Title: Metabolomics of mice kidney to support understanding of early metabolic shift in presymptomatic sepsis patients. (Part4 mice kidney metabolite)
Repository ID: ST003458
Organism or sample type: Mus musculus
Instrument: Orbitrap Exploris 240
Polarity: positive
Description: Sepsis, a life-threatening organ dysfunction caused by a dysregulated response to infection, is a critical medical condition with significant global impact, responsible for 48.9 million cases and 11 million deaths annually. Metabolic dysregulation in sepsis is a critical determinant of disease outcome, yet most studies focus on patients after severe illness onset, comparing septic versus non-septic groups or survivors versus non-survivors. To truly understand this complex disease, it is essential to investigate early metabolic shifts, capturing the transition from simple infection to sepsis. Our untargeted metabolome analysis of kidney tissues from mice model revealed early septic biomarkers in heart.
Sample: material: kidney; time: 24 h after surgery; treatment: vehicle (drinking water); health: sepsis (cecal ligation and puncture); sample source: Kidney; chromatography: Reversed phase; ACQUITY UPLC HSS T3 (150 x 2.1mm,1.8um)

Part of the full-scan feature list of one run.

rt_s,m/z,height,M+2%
389,259.108,1.5e6,-
389,249.127,1.1e6,-
389,616.000,1.0e6,-
389,298.116,1.0e6,-
389,509.292,9.1e5,-
389,649.869,8.9e5,-
389,371.228,7.7e5,-
389,841.425,6.9e5,-
389,384.722,6.6e5,-
389,117.070,5.4e5,-
389,199.181,4.2e5,-
389,575.807,3.8e5,-
389,356.161,3.5e5,-
390,308.161,2.4e6,-
390,285.124,1.8e6,-
390,839.004,1.4e6,-
390,330.143,1.2e6,-
390,472.325,1.2e6,-
390,470.298,1.0e6,-
390,604.318,8.6e5,-
390,463.258,4.6e5,-
390,752.940,4.4e5,-
390,489.310,4.1e5,-
390,550.332,4.0e5,-
390,647.316,3.6e5,-
391,373.281,2.1e6,-
391,227.175,1.9e6,-
391,543.812,1.3e6,-
391,781.485,1.3e6,-
391,683.855,1.1e6,-
391,822.775,1.0e6,-
391,420.757,8.4e5,-
391,417.217,8.0e5,-
391,637.841,6.9e5,-
391,726.765,6.9e5,-
391,598.014,6.4e5,-
391,515.282,6.2e5,-
391,694.379,4.8e5,-
391,809.427,4.5e5,-
391,502.629,4.1e5,-
391,215.139,3.5e5,-
391,598.682,3.4e5,-
391,533.349,2.3e6,-
391,584.311,2.1e6,-
391,309.145,2.0e6,-
391,401.287,1.8e6,-
391,166.086,1.4e6,-
391,72.081,1.2e6,-
391,409.243,1.2e6,-
391,603.001,1.2e6,-
391,316.212,1.1e6,-
391,282.142,9.8e5,-
391,694.882,9.3e5,-
391,409.724,9.2e5,-
391,789.089,8.1e5,-
391,425.222,7.2e5,-
391,320.124,6.9e5,-
391,355.901,6.4e5,-
391,666.430,6.0e5,-
391,446.260,5.8e5,-
391,747.387,4.1e5,-
391,453.229,3.9e5,-
391,798.946,3.8e5,-
392,636.357,2.1e6,-
392,587.347,1.8e6,-
392,586.300,1.6e6,-
392,288.192,1.5e6,-
392,670.425,1.5e6,-
392,484.276,1.4e6,-
392,745.927,1.4e6,-
392,497.620,1.4e6,-
392,526.961,1.4e6,-
392,335.716,1.4e6,-
392,725.910,1.0e6,-
392,673.358,9.7e5,-
392,382.245,9.2e5,-
392,414.188,8.1e5,-
392,612.340,7.8e5,-
392,579.981,7.1e5,-
392,185.128,6.7e5,-
392,477.768,6.5e5,-
392,328.708,5.8e5,-
392,576.308,5.7e5,-
392,174.149,5.5e5,-
392,477.519,5.5e5,-
392,392.184,5.4e5,-
392,423.225,5.4e5,-
392,789.935,4.6e5,-
392,867.925,4.4e5,-
392,310.174,4.4e5,-
392,416.251,3.5e5,-
393,491.251,2.2e6,-
393,657.431,2.2e6,-
393,366.203,2.0e6,-
393,682.380,1.5e6,-
393,665.017,1.5e6,-
393,601.289,1.3e6,-
393,578.953,1.3e6,-
393,580.822,1.0e6,-
393,624.843,9.9e5,-
393,682.631,9.8e5,-
393,647.352,9.6e5,-
393,671.383,9.4e5,-
393,388.184,8.0e5,-
393,679.414,7.7e5,-
393,702.374,7.2e5,-
393,360.213,6.7e5,-
393,486.257,6.5e5,-
393,682.130,6.3e5,-
393,682.881,6.3e5,-
393,909.169,5.5e5,-
393,430.266,5.1e5,-
393,534.295,4.8e5,-
393,643.608,4.6e5,-
393,653.395,4.5e5,-
393,444.318,4.5e5,-
393,256.166,2.1e6,-
393,257.150,2.0e6,-
393,345.213,1.7e6,-
393,700.902,1.4e6,-
393,690.132,1.2e6,-
393,465.270,1.0e6,-
393,503.325,9.9e5,-
393,689.880,8.5e5,-
393,464.613,8.4e5,-
393,320.161,8.1e5,-
393,367.194,7.0e5,-
393,487.253,6.6e5,-
393,659.034,5.6e5,-
393,704.715,5.2e5,-
393,506.333,5.0e5,-
393,501.246,5.0e5,-
393,919.506,4.1e5,-
393,685.363,3.8e5,-
393,405.214,3.5e5,-
394,364.227,2.0e6,-
394,494.281,1.1e6,-
394,594.350,8.1e5,-
394,488.308,7.9e5,-
394,727.448,7.5e5,-
394,575.323,7.1e5,-
394,809.954,6.9e5,-
394,574.349,4.7e5,-
394,765.127,4.3e5,-
394,700.394,3.8e5,-
394,739.049,3.7e5,-
394,628.332,3.6e5,-
395,620.339,2.0e6,-
395,132.102,1.7e6,-
395,332.218,1.4e6,-
395,282.142,1.0e6,-
395,651.917,9.2e5,-
395,253.152,8.5e5,-
395,764.793,6.8e5,-
395,656.349,6.7e5,-
395,326.148,6.6e5,-
395,598.356,6.1e5,-
395,662.878,5.1e5,-
395,201.123,3.5e5,-
395,694.720,2.3e6,-
395,542.799,1.7e6,-
395,295.165,1.5e6,-
395,475.349,1.3e6,-
395,697.705,1.1e6,-
395,514.372,9.3e5,-
395,806.946,8.3e5,-
395,535.791,8.1e5,-
395,688.131,7.2e5,-
395,874.831,7.1e5,-
395,770.442,4.9e5,-
395,382.226,4.3e5,-
395,399.716,3.3e5,-
396,302.207,2.4e6,-
396,500.765,2.0e6,-
396,558.832,1.9e6,-
396,546.387,1.8e6,-
396,472.325,1.6e6,-
396,346.234,1.5e6,-
396,636.367,1.4e6,-
396,846.468,1.2e6,-
396,771.433,1.1e6,-
396,635.891,9.1e5,-
396,512.623,9.0e5,-
396,171.113,7.6e5,-
396,522.339,7.4e5,-
396,648.327,7.3e5,-
396,768.431,7.3e5,-
396,283.142,6.7e5,-
396,689.029,6.2e5,-
396,497.480,5.1e5,-
396,775.410,4.2e5,-
396,592.355,3.7e5,-
397,418.209,2.3e6,-
397,256.166,2.1e6,-
397,446.240,1.9e6,-
397,453.943,1.9e6,-
397,358.174,1.6e6,-
397,511.794,1.6e6,-
397,510.783,1.5e6,-
397,644.909,1.4e6,-
397,440.191,1.2e6,-
397,331.989,1.2e6,-
397,296.158,1.2e6,-
397,670.414,1.2e6,-
397,324.189,1.2e6,-
397,574.319,1.1e6,-
397,368.161,1.0e6,-
397,430.277,9.6e5,-
397,776.106,8.4e5,-
397,247.144,7.5e5,-
397,770.843,5.9e5,-
397,368.216,5.6e5,-
397,716.895,5.4e5,-
397,641.372,4.7e5,-
397,708.383,4.2e5,-
397,544.309,4.0e5,-
397,382.245,1.4e6,-
397,806.895,1.3e6,-
397,495.767,1.1e6,-
397,521.748,1.0e6,-
397,772.757,1.0e6,-
397,753.147,7.3e5,-
397,389.240,6.7e5,-
397,753.397,6.4e5,-
397,709.389,6.1e5,-
397,411.221,5.0e5,-
397,748.399,4.9e5,-
397,747.728,4.7e5,-
397,487.267,4.6e5,-
397,477.329,4.5e5,-
397,488.272,4.0e5,-
397,770.644,3.8e5,-
397,900.463,3.3e5,-
397,771.926,3.3e5,-
398,693.428,2.1e6,-
398,194.081,1.7e6,-
398,623.591,1.6e6,-
398,503.299,1.6e6,-
398,580.070,1.3e6,-
398,579.819,1.0e6,-
398,255.132,9.5e5,-
398,395.227,9.3e5,-
398,612.647,8.3e5,-
398,336.226,6.8e5,-
398,586.340,6.2e5,-
398,730.362,5.8e5,-
399,623.842,1.9e6,-
399,346.180,1.7e6,-
399,399.128,1.7e6,-
399,334.180,1.3e6,-
399,478.266,1.2e6,-
399,359.229,1.0e6,-
399,327.137,7.6e5,-
399,540.832,7.0e5,-
399,436.737,6.4e5,-
399,548.989,5.8e5,-
399,704.070,5.7e5,-
399,423.224,5.6e5,-
399,283.127,5.5e5,-
399,831.119,5.5e5,-
399,499.275,5.4e5,-
399,157.133,4.8e5,-
399,698.855,4.6e5,-
399,350.206,3.9e5,-
399,185.128,3.7e5,-
399,668.875,2.1e6,-
399,318.202,2.0e6,-
399,675.387,1.7e6,-
399,529.980,1.5e6,-
399,794.468,1.3e6,-
399,585.367,1.3e6,-
399,665.022,1.2e6,-
399,708.740,1.0e6,-
399,410.258,8.1e5,-
399,596.328,7.1e5,-
399,656.713,7.1e5,-
399,705.367,6.5e5,-
399,281.099,6.5e5,-
399,646.349,6.0e5,-
399,340.184,5.4e5,-
399,577.315,4.8e5,-
399,381.211,4.5e5,-
399,498.342,4.0e5,-
399,356.161,4.0e5,-
399,863.475,4.0e5,-
399,608.345,3.5e5,-
399,680.368,3.5e5,-
400,338.205,2.2e6,-
400,516.340,2.1e6,-
400,486.292,2.0e6,-
400,853.476,1.6e6,-
400,227.175,1.6e6,-
400,604.985,1.4e6,-
400,203.139,1.3e6,-
400,598.657,1.3e6,-
400,443.251,1.2e6,-
400,816.962,1.1e6,-
400,508.276,7.2e5,-
400,392.218,7.0e5,-
400,419.233,5.7e5,-
400,413.276,4.5e5,-
400,225.121,4.2e5,-
400,669.693,3.5e5,-
401,825.954,2.3e6,-
401,290.150,1.5e6,-
401,424.730,1.2e6,-
401,602.833,9.8e5,-
401,346.197,9.4e5,-
401,633.366,7.9e5,-
401,458.297,7.1e5,-
401,474.282,6.8e5,-
401,553.975,6.3e5,-
401,771.903,5.3e5,-
401,615.355,5.0e5,-
401,607.310,4.6e5,-
401,293.153,4.3e5,-
401,444.282,3.9e5,-
401,784.407,3.8e5,-
401,888.479,3.3e5,-
401,219.113,2.3e6,-
401,560.402,1.6e6,-
401,202.086,1.5e6,-
401,734.432,1.4e6,-
401,601.357,1.4e6,-
401,261.144,1.3e6,-
401,568.831,1.3e6,-
401,463.751,1.1e6,-
401,474.953,1.1e6,-
401,239.137,9.2e5,-
401,493.238,8.9e5,-
401,640.293,8.6e5,-
401,566.694,8.5e5,-
401,435.272,7.2e5,-
401,541.274,7.1e5,-
401,849.538,6.7e5,-
401,398.222,5.1e5,-
401,199.180,5.1e5,-
401,795.433,4.4e5,-
401,666.610,3.4e5,-
402,224.084,2.1e6,-
402,267.134,2.0e6,-
402,146.117,2.0e6,-
402,375.130,1.9e6,-
402,582.810,1.3e6,-
402,582.560,1.3e6,-
402,366.202,1.2e6,-
402,716.695,1.1e6,-
402,360.213,1.1e6,-
402,776.409,1.1e6,-
402,805.460,9.5e5,-
402,717.361,9.1e5,-
402,537.308,6.9e5,-
402,594.312,6.3e5,-
402,692.880,5.7e5,-
402,793.922,5.7e5,-
402,460.278,5.4e5,-
402,400.187,3.9e5,-
402,570.840,3.8e5,-
403,243.170,2.5e6,-
403,336.138,1.8e6,-
403,393.758,1.8e6,-
403,391.201,1.8e6,-
403,550.288,1.5e6,-
403,506.041,1.4e6,-
403,505.790,1.3e6,-
403,332.218,1.2e6,-
403,572.270,9.2e5,-
403,375.203,8.7e5,-
403,786.508,8.5e5,-
403,413.183,8.2e5,-
403,412.210,7.6e5,-
403,701.374,7.3e5,-
403,360.196,5.0e5,-
403,554.810,4.9e5,-
403,703.429,4.0e5,-
403,627.346,3.7e5,-
403,559.344,2.2e6,-
403,520.332,1.7e6,-
403,297.142,1.6e6,-
403,541.296,1.3e6,-
403,696.170,1.2e6,-
403,723.604,1.1e6,-
403,430.265,1.0e6,-
403,269.147,9.9e5,-
403,696.421,9.4e5,-
403,904.252,7.4e5,-
403,378.232,6.7e5,-
403,515.319,6.2e5,-
403,452.248,4.7e5,-
403,445.758,4.7e5,-
403,527.316,4.7e5,-
403,562.384,4.5e5,-
403,73.065,4.3e5,-
403,556.299,3.9e5,-
403,484.315,3.7e5,-
403,696.670,3.5e5,-
403,566.312,3.3e5,-
404,548.304,1.4e6,-
404,510.320,1.4e6,-
404,723.804,1.3e6,-
